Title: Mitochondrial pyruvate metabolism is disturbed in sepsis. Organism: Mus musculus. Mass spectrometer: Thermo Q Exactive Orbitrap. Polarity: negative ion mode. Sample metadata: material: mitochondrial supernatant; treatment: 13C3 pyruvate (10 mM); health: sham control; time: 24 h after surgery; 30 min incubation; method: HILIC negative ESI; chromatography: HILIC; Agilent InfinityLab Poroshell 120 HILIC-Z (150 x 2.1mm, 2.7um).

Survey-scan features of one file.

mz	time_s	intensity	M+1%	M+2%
315.170	1679	4.1e5	-	-
196.170	1679	3.3e5	-	-
396.274	1680	1.8e6	-	-
375.276	1681	5.3e6	22	30
213.197	1681	9.0e5	-	-
172.142	1681	6.1e5	-	-
483.307	1681	4.8e5	-	-
286.201	1681	4.4e5	-	-
229.180	1681	4.1e5	-	-
336.193	1681	3.8e5	-	-
368.290	1681	3.7e5	-	-
319.214	1681	3.7e5	-	-
343.258	1681	4.0e6	18	-
323.232	1681	3.1e6	20	-
383.253	1681	1.7e6	24	-
356.278	1681	3.4e5	-	-
481.328	1682	1.1e6	33	-
427.317	1682	8.7e5	-	-
211.181	1682	4.6e5	-	-
397.277	1682	4.0e5	-	-
321.225	1682	4.2e5	-	-
159.066	1682	3.2e5	-	-
413.301	1683	2.3e6	25	-
263.212	1683	1.6e6	-	-
359.253	1683	1.3e6	-	-
382.258	1684	8.3e5	-	-
361.240	1684	3.1e5	-	-
357.237	1684	3.4e6	19	-
285.206	1684	1.3e6	-	-
340.303	1684	7.6e5	-	-
389.256	1684	4.0e5	-	-
479.312	1685	1.1e6	29	-
369.310	1685	4.7e5	-	-
320.221	1685	1.8e6	-	-
353.279	1685	1.7e6	28	-
338.232	1686	4.6e6	-	-
339.299	1686	3.5e6	-	-
309.206	1686	1.6e6	20	-
360.237	1686	1.5e6	-	-
325.211	1686	1.3e6	-	-
317.198	1686	8.6e5	-	-
244.191	1686	4.1e5	-	-
324.253	1686	3.8e5	-	-
319.195	1686	3.3e5	-	-
314.196	1686	3.3e5	-	-
341.242	1686	7.2e6	-	-
428.312	1686	7.5e5	-	-
315.263	1686	4.1e5	-	-
391.258	1686	3.5e5	-	-
212.070	1686	3.1e5	-	-
209.165	1687	3.6e5	-	-
469.364	1687	3.3e5	-	-
281.222	1688	9.0e6	17	-
249.149	1688	1.4e6	-	-
262.180	1688	1.2e6	-	-
383.326	1688	7.2e5	-	-
412.316	1688	5.7e5	-	-
260.164	1688	4.0e5	-	-
449.265	1688	3.5e5	-	-
415.280	1688	3.2e5	-	-
323.268	1688	3.1e5	-	-
385.233	1688	5.1e5	-	-
384.237	1689	1.0e6	-	-
246.113	1689	9.0e5	-	-
400.269	1689	6.1e5	-	-
329.214	1689	3.6e5	-	-
508.375	1689	3.4e5	-	-
441.332	1689	3.3e5	-	-
313.248	1689	3.3e5	-	-
343.230	1689	3.4e6	-	-
268.227	1689	8.7e5	-	-
139.076	1690	3.1e6	-	-
342.246	1690	1.3e6	-	-
299.232	1690	4.9e6	17	-
509.359	1690	9.3e5	35	-
383.290	1690	5.7e5	-	-
437.337	1690	4.6e5	-	-
328.247	1691	2.5e6	22	-
414.369	1691	7.2e5	-	-
330.227	1692	3.4e6	-	-
456.307	1692	5.7e5	-	-
370.222	1692	5.2e5	-	-
282.200	1692	4.5e5	-	-
315.227	1692	4.4e5	-	-
405.259	1692	4.2e5	-	-
344.233	1692	4.1e5	-	-
372.274	1693	3.1e5	-	-
409.306	1694	8.4e6	25	-
368.242	1694	1.8e6	20	-
331.230	1694	6.7e5	-	-
359.082	1694	5.7e5	-	-
316.211	1694	5.3e5	-	-
335.209	1694	4.6e5	-	-
320.198	1694	4.1e6	16	31
252.160	1694	2.2e6	-	-
126.092	1694	5.9e5	-	-
428.284	1694	5.4e5	-	-
510.464	1694	4.2e5	-	-
403.235	1694	3.6e5	-	-
567.438	1694	3.5e5	-	-
318.182	1695	2.9e6	18	31
249.168	1695	1.9e6	-	-
323.195	1695	5.0e5	-	-
136.077	1695	3.4e5	-	-
388.268	1695	3.4e5	-	-
263.164	1695	3.1e5	-	-
310.237	1696	2.4e6	21	-
296.222	1696	9.4e5	-	-
422.301	1696	5.6e5	-	-
328.222	1696	4.8e5	-	-
512.378	1696	3.2e5	-	-
346.249	1696	4.9e5	-	-
253.163	1696	4.3e5	-	-
427.280	1697	2.2e6	-	-
386.253	1697	7.0e5	-	-
272.222	1697	3.4e5	-	-
258.196	1697	3.1e5	-	-
511.375	1697	9.7e5	-	-
264.159	1697	3.2e5	-	-
279.207	1698	2.1e6	19	-
251.152	1698	6.8e5	-	-
264.196	1699	2.3e6	-	-
361.269	1699	5.9e5	-	-
257.211	1699	4.9e5	-	-
277.143	1699	4.2e5	-	-
287.233	1699	3.8e5	-	-
286.201	1699	3.2e5	-	-
284.149	1699	3.1e5	-	-
183.139	1700	1.0e6	-	-
463.317	1700	1.4e6	30	-
213.074	1700	4.0e5	-	-
313.077	1701	6.5e5	-	-
227.212	1701	4.0e5	-	-
818.583	1701	3.4e5	-	-
86.061	1701	3.1e5	-	-
265.199	1702	3.9e5	-	-
371.253	1702	3.5e6	20	-
169.017	1702	1.8e6	-	-
318.206	1702	3.6e5	-	-
419.104	1703	8.6e5	-	-
374.264	1703	3.3e5	-	-
371.326	1704	4.6e6	-	-
469.328	1704	9.9e5	-	-
484.411	1704	6.2e5	-	-
433.270	1705	3.9e5	-	-
401.256	1707	3.2e5	-	-
407.290	1707	1.5e6	26	-
351.263	1708	1.1e7	21	2
358.258	1708	3.5e6	18	-
425.301	1708	2.9e6	26	-
372.329	1708	1.0e6	-	-
314.232	1708	8.7e5	-	-
479.385	1708	3.9e5	-	-
123.081	1708	4.2e5	-	-
288.217	1709	3.1e5	-	-
128.108	1709	1.9e6	-	-
326.241	1709	3.5e5	-	-
428.312	1709	3.4e5	-	-
185.154	1710	2.7e6	12	-
108.996	1710	1.5e6	-	-
272.222	1710	5.0e5	-	-
326.221	1711	5.8e5	-	-
392.363	1711	5.8e5	-	-
452.385	1711	4.0e5	-	-
222.149	1711	1.0e6	-	-
467.312	1711	4.9e5	-	-
463.147	1712	3.4e5	-	-
254.175	1712	3.2e5	-	-
302.188	1712	1.4e6	31	-
352.211	1712	5.0e5	-	-
533.432	1712	4.7e5	-	-
90.019	1712	4.1e5	-	-
212.080	1712	3.5e5	-	-
72.993	1713	3.8e5	-	-
302.232	1713	1.4e6	-	-
328.239	1713	1.2e6	-	-
423.285	1713	1.2e6	28	-
393.274	1714	1.7e6	22	-
363.263	1714	1.1e6	24	-
362.195	1714	4.5e5	-	-
313.220	1714	3.4e5	-	-
355.294	1715	7.2e5	-	-
441.405	1715	3.4e5	-	-
233.154	1715	4.0e6	-	-
451.317	1715	8.6e5	34	-
110.976	1715	7.8e5	-	-
453.296	1715	6.7e5	-	-
465.296	1715	4.8e5	-	-
435.322	1715	4.5e5	-	-
346.200	1716	2.6e6	-	-
279.195	1716	8.1e5	-	-
412.288	1716	5.2e5	-	-
326.222	1716	5.2e5	-	-
417.311	1716	4.8e5	-	-
433.306	1716	3.2e5	-	-
387.240	1717	5.2e5	-	-
304.185	1717	4.6e5	-	-
399.241	1717	4.2e5	-	-
818.587	1717	4.1e5	-	-
328.190	1717	3.6e5	-	-
